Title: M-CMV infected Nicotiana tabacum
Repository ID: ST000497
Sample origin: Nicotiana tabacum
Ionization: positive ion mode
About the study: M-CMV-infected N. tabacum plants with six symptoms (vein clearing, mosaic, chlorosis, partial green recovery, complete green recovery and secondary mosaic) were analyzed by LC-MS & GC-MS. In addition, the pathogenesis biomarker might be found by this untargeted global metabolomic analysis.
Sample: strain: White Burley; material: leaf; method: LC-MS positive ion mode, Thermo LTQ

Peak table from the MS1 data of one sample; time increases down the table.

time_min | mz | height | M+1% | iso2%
6.28 | 615.8 | 1.1e4 | - | -
6.29 | 698.5 | 3.7e4 | - | -
6.29 | 954.0 | 2.9e4 | - | -
6.29 | 160.5 | 2.5e4 | - | -
6.29 | 879.4 | 2.0e4 | - | -
6.29 | 909.7 | 1.7e4 | - | -
6.29 | 720.9 | 1.1e4 | - | -
6.29 | 907.6 | 2.6e4 | - | -
6.29 | 385.5 | 1.8e4 | 36 | -
6.29 | 930.7 | 1.4e4 | - | -
6.30 | 186.9 | 4.3e4 | - | -
6.30 | 854.0 | 2.6e4 | 49 | -
6.30 | 863.2 | 1.6e4 | - | -
6.30 | 605.8 | 1.2e4 | - | -
6.31 | 904.2 | 2.7e4 | 57 | -
6.31 | 301.2 | 1.9e4 | - | -
6.32 | 205.1 | 5.8e4 | - | -
6.32 | 375.5 | 1.5e4 | - | -
6.32 | 331.3 | 1.1e4 | - | -
6.32 | 203.1 | 3.6e4 | - | -
6.32 | 376.2 | 3.3e4 | - | -
6.32 | 359.3 | 1.9e4 | - | -
6.33 | 93.0 | 4.9e4 | - | -
6.33 | 204.2 | 4.7e4 | - | -
6.33 | 200.9 | 4.4e4 | - | -
6.33 | 189.1 | 1.2e4 | - | -
6.34 | 139.0 | 3.2e4 | - | -
6.34 | 165.0 | 2.4e4 | - | -
6.34 | 348.2 | 1.7e4 | - | -
6.36 | 105.0 | 2.6e4 | - | -
6.36 | 272.2 | 1.1e4 | - | -
6.37 | 286.2 | 1.1e4 | - | -
6.38 | 105.9 | 4.3e4 | - | -
6.38 | 200.1 | 2.8e4 | - | -
6.38 | 303.5 | 2.3e4 | - | -
6.38 | 206.1 | 1.5e4 | - | -
6.38 | 285.1 | 1.1e4 | - | -
6.39 | 295.0 | 2.7e4 | - | -
6.40 | 296.0 | 1.5e4 | - | -
6.41 | 324.3 | 1.1e4 | - | -
6.41 | 196.9 | 4.3e4 | - | -
6.41 | 310.1 | 1.2e4 | - | -
6.41 | 80.2 | 1.2e4 | - | -
6.41 | 193.1 | 1.1e4 | - | -
6.42 | 195.2 | 5.2e4 | - | -
6.46 | 237.1 | 1.1e4 | - | -
6.47 | 202.1 | 2.6e4 | - | -
6.47 | 188.1 | 1.7e4 | - | -
6.47 | 218.1 | 1.1e4 | - | -
6.47 | 213.0 | 1.9e4 | - | -
6.47 | 212.1 | 1.4e4 | - | -
6.47 | 94.1 | 1.2e4 | - | -
6.47 | 228.1 | 1.1e4 | - | -
6.50 | 303.5 | 1.8e4 | - | -
6.53 | 179.3 | 2.0e4 | - | -
6.54 | 209.2 | 1.8e4 | - | -
6.54 | 266.1 | 1.1e4 | - | -
6.63 | 194.0 | 2.2e4 | - | -
6.65 | 210.0 | 3.0e4 | - | -
6.77 | 96.3 | 5.3e4 | - | -
